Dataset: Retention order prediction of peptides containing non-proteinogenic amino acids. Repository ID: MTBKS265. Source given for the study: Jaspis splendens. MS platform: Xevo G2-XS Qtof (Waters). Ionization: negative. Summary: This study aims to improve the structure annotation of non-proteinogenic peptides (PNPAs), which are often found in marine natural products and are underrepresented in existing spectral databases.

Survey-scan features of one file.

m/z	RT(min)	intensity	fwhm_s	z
818.152	7.49	1.5e3	1	-
320.988	7.49	1.2e3	3	-
563.086	7.49	1.0e3	2	-
808.122	7.49	3.2e3	4	-
338.998	7.49	3.1e3	4	-
563.078	7.49	9.4e2	3	1
100.936	7.49	7.9e2	1	-
195.083	7.50	2.1e3	3	-
301.037	7.50	7.5e2	5	-
604.020	7.50	7.9e2	5	1
340.000	7.50	8.7e2	1	-
810.129	7.51	8.5e2	1	-
116.926	7.59	9.4e2	1	-
293.182	7.72	7.8e2	1	-
293.178	7.76	2.6e3	4	-
236.106	7.76	9.3e2	2	-
239.075	7.77	1.4e3	4	1
116.930	7.88	1.6e3	1	-
116.933	7.91	9.8e2	1	-
239.074	7.97	2.0e3	1	-
239.073	8.00	3.5e3	4	-
521.127	8.03	8.0e2	2	1
116.934	8.23	1.0e3	1	-
116.929	8.28	1.9e3	7	-
100.934	8.28	8.1e2	4	-
119.051	8.30	3.1e3	4	-
339.001	8.30	1.1e3	1	-
239.073	8.30	9.9e4	6	1
93.035	8.30	1.8e3	3	-
294.995	8.31	1.3e3	3	1
116.927	8.35	1.5e3	1	-
241.076	8.35	1.1e3	1	-
241.076	8.37	8.7e2	1	1
119.051	8.39	1.3e3	2	-
239.070	8.46	1.8e3	1	-
116.933	8.46	1.0e3	1	1
100.933	8.57	7.6e2	4	1
239.075	8.58	7.9e2	1	1
311.169	8.60	1.3e3	2	-
116.929	8.70	2.1e3	24	-
239.072	8.72	9.3e2	2	1
311.170	8.79	2.1e3	12	-
311.173	8.82	1.4e3	1	-
116.932	8.83	1.5e3	1	-
100.934	8.86	8.0e2	8	-
311.170	8.87	1.9e3	12	1
116.926	8.97	1.2e3	1	-
116.928	9.05	2.2e3	2	-
311.174	9.07	1.5e3	1	-
311.169	9.09	1.8e3	4	-
100.937	9.09	9.6e2	3	-
311.172	9.12	1.4e3	2	1
311.166	9.13	1.1e3	1	-
311.178	9.15	1.2e3	1	-
311.170	9.16	1.5e3	5	-
100.933	9.20	7.8e2	5	-
311.170	9.25	1.0e3	6	-
311.173	9.33	8.0e2	1	-
311.166	9.35	8.1e2	1	-
311.169	9.38	9.2e2	1	-
100.933	9.44	8.1e2	7	-
100.936	9.46	7.8e2	1	-
311.173	9.65	9.2e2	1	-
311.168	9.67	9.8e2	2	-
311.172	9.68	1.0e3	1	-
311.168	9.71	9.3e2	4	-
100.933	9.73	1.1e3	3	-
311.174	9.76	8.4e2	2	-
311.169	9.78	1.1e3	5	-
339.205	9.80	8.5e2	1	-
100.937	9.90	9.0e2	1	-
100.933	9.91	1.0e3	4	-
339.204	10.01	9.2e2	1	-
339.199	10.04	7.8e2	4	-
100.937	10.06	8.2e2	1	-
339.202	10.07	9.0e2	2	1
100.931	10.12	9.2e2	1	-
339.197	10.12	9.0e2	1	-
339.201	10.14	8.5e2	1	-
339.211	10.16	7.9e2	1	-
339.203	10.18	9.8e2	1	-
100.931	10.28	1.1e3	1	-
100.934	10.28	1.2e3	7	-
339.200	10.29	8.0e2	3	-
100.932	10.35	1.1e3	3	-
339.199	10.35	7.8e2	1	-
339.204	10.36	8.0e2	2	1
100.935	10.39	1.2e3	6	-
339.202	10.44	7.6e2	2	1
100.936	10.50	1.2e3	1	-
325.184	10.72	9.7e2	1	-
100.933	10.73	1.6e3	2	-
325.192	10.75	9.3e2	1	-
325.183	10.75	1.1e3	1	-
200.858	10.88	8.1e2	3	-
216.854	10.90	1.3e3	5	-
115.923	10.93	8.9e2	2	-
117.928	10.93	7.9e2	2	-
116.929	10.93	6.2e3	7	-
325.187	10.94	1.6e3	5	-
